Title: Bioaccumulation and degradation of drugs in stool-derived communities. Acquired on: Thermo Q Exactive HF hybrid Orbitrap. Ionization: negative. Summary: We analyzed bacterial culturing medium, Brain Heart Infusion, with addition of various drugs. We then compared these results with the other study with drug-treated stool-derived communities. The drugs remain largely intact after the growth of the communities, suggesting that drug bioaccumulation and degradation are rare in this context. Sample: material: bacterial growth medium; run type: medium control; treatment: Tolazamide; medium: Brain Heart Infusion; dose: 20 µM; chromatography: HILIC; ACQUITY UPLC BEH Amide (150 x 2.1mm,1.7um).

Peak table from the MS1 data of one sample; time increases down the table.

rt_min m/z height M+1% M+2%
0.42 121.005 6.1e5 - -
0.42 273.017 5.6e5 - -
0.42 198.149 5.2e5 - -
0.42 118.029 4.8e5 - -
0.42 255.026 4.6e5 - -
0.42 309.171 4.6e5 - -
0.42 194.118 4.5e5 - -
0.42 166.087 4.5e5 - -
0.42 387.115 4.4e5 - -
0.42 184.134 4.4e5 - -
0.42 337.029 3.3e5 - -
0.42 305.023 3.3e5 - -
0.42 311.168 3.1e5 - -
0.42 287.032 2.9e5 - -
0.42 259.001 2.9e5 - -
0.42 237.035 2.6e5 - -
0.42 226.995 2.4e5 - -
0.42 299.016 2.2e5 - -
0.42 319.002 2.2e5 - -
0.42 253.011 2.1e5 - -
0.42 319.038 1.9e5 - -
0.42 321.018 1.9e5 - -
0.42 202.051 1.9e5 - -
0.42 365.024 1.8e5 - -
0.42 269.006 1.7e5 - -
0.42 206.082 1.6e5 - -
0.42 221.004 1.6e5 - -
0.42 263.015 1.5e5 - -
0.42 171.007 1.5e5 - -
0.42 445.032 1.5e5 - -
0.42 301.048 1.5e5 - -
0.42 397.030 1.5e5 - -
0.42 347.034 1.4e5 - -
0.42 351.029 1.4e5 - -
0.42 317.023 1.4e5 - -
0.42 313.032 1.3e5 - -
0.42 429.037 1.3e5 - -
0.42 160.040 1.3e5 - -
0.42 286.996 1.3e5 - -
0.42 204.066 1.5e6 - -
0.42 149.024 1.2e6 - -
0.42 172.040 1.1e6 - -
0.42 164.035 1.0e6 - -
0.42 123.008 9.4e5 - -
0.42 181.050 8.6e5 - -
0.42 277.184 8.3e5 - -
0.42 291.200 7.1e5 19 -
0.42 176.997 6.9e5 - -
0.42 223.020 6.6e5 - -
0.42 151.022 6.5e5 - -
0.42 215.038 6.3e5 - -
0.42 241.010 6.3e5 - -
0.42 299.161 6.2e5 - -
0.42 209.004 6.0e5 - -
0.42 428.186 5.9e5 - -
0.42 121.053 4.3e5 - -
0.42 92.995 4.2e5 - -
0.42 128.996 4.1e5 - -
0.42 305.216 4.0e5 - -
0.42 205.029 3.7e5 - -
0.42 137.024 3.7e5 - -
0.42 109.029 3.6e5 - -
0.42 179.034 3.2e5 - -
0.42 173.093 3.0e5 - -
0.42 178.050 2.9e5 - -
0.42 214.145 2.8e5 - -
0.42 207.008 2.4e5 - -
0.42 315.027 2.4e5 - -
0.42 251.014 2.4e5 - -
0.42 283.021 2.2e5 - -
0.42 319.232 2.1e5 - -
0.42 239.015 2.1e5 - -
0.42 221.024 2.1e5 - -
0.42 271.021 2.0e5 - -
0.42 267.018 2.0e5 - -
0.42 157.871 2.0e5 - -
0.42 141.016 1.9e5 - -
0.42 173.023 1.9e5 - -
0.42 219.008 1.8e5 - -
0.42 349.013 1.8e5 - -
0.42 331.022 1.8e5 - -
0.42 112.936 1.7e5 - -
0.42 236.999 1.7e5 - -
0.42 363.029 1.6e5 - -
0.42 204.993 1.6e5 - -
0.42 257.006 1.6e5 - -
0.42 281.025 1.6e5 - -
0.42 289.012 1.5e5 - -
0.42 268.131 1.5e5 - -
0.42 297.153 1.5e5 - -
0.42 235.004 1.5e5 - -
0.42 351.009 1.4e5 - -
0.42 214.050 1.3e5 - -
0.43 229.098 1.4e6 - -
0.43 144.991 1.2e6 - -
0.43 186.040 8.8e5 - -
0.43 79.956 8.4e5 - -
0.43 226.018 8.2e5 - -
0.43 191.019 8.2e5 - -
0.43 249.153 8.1e5 - -
0.43 153.022 7.7e5 - -
0.43 174.055 7.7e5 - -
0.43 217.017 7.6e5 - -
0.43 135.970 7.1e5 - -
0.43 235.926 6.3e5 - -
0.43 224.935 6.2e5 - -
0.43 153.019 6.0e5 - -
0.43 249.985 6.0e5 - -
0.43 172.991 5.9e5 - -
0.43 113.988 5.6e5 - -
0.43 201.022 5.4e5 - -
0.43 113.008 4.7e5 - -
0.43 155.873 4.0e5 - -
0.43 354.240 3.8e5 - -
0.43 266.964 3.7e5 - -
0.43 230.013 3.6e5 - -
0.43 329.234 3.4e5 - -
0.43 325.185 3.2e5 - -
0.43 239.997 3.1e5 - -
0.43 212.002 2.7e5 - -
0.43 309.044 2.1e5 - -
0.43 179.001 1.6e5 - -
0.43 247.120 1.6e5 - -
0.43 175.002 1.6e5 - -
0.43 259.192 1.3e5 - -
0.44 183.848 1.1e6 - -
0.44 336.859 7.1e5 - -
0.44 102.948 6.9e5 - -
0.44 185.845 6.8e5 - -
0.44 165.019 3.1e5 - -
0.44 258.916 3.0e5 - -
0.44 167.046 2.6e5 - -
0.44 252.948 2.6e5 - -
0.44 189.931 1.8e5 - -
0.45 128.948 8.6e5 - -
0.45 175.061 8.1e5 - -
0.45 213.070 7.8e5 - -
0.45 189.858 6.0e5 - -
0.45 118.050 4.4e5 - -
0.45 214.880 1.6e5 - -
0.45 277.062 1.6e5 - -
0.45 80.964 1.5e5 - -
0.45 119.975 1.5e5 - -
0.45 139.006 1.4e5 - -
0.45 268.109 1.4e5 - -
0.45 101.933 1.4e5 - -
0.45 94.994 1.1e6 - -
0.45 187.861 1.0e6 - -
0.45 242.013 5.7e5 - -
0.45 257.819 4.9e5 - -
0.45 255.822 4.6e5 - -
0.45 173.926 4.3e5 - -
0.45 151.051 2.8e5 - -
0.45 129.019 2.5e5 - -
0.45 256.131 2.3e5 - -
0.45 99.925 2.1e5 - -
0.45 197.808 2.0e5 - -
0.45 195.811 1.5e5 - -
0.45 129.936 1.4e5 - -
0.45 437.291 1.4e5 - -
0.45 248.922 1.3e5 - -
0.45 191.855 1.3e5 - -
0.46 130.943 8.9e5 - -
0.46 164.836 5.0e5 - -
0.46 180.899 3.7e5 - -
0.46 136.909 2.3e5 - -
0.46 170.870 1.9e5 - -
0.46 259.816 1.5e5 - -
0.46 129.975 1.4e5 - -
0.46 217.029 1.4e5 - -
0.47 146.965 3.6e5 - -
0.47 240.911 2.8e5 - -
0.47 198.150 2.8e5 - -
0.47 167.931 2.4e5 - -
0.47 128.959 2.0e5 - -
0.47 204.027 1.9e5 - -
0.47 119.946 1.4e5 - -
0.47 102.956 1.4e5 - -
0.47 377.086 1.4e5 - -
0.47 126.880 1.4e5 - -
0.47 214.087 1.2e6 - -
0.47 231.089 1.2e6 12 -
0.47 208.098 1.1e6 11 -
0.47 184.134 8.5e5 - -
0.47 222.113 4.7e5 - -
0.47 215.033 4.3e5 - -
0.47 140.985 3.1e5 - -
0.47 198.059 2.8e5 - -
0.47 256.192 2.7e5 - -
0.47 225.061 2.5e5 - -
0.47 421.187 2.2e5 - -
0.47 117.928 2.0e5 - -
0.47 210.113 1.5e5 - -
0.47 195.086 1.3e5 - -
0.48 173.081 9.7e5 - -
0.48 172.080 7.7e5 - -
0.48 276.124 7.0e5 - -
0.48 189.040 4.8e5 - -
0.48 112.040 3.7e5 - -
0.48 194.082 3.4e5 - -
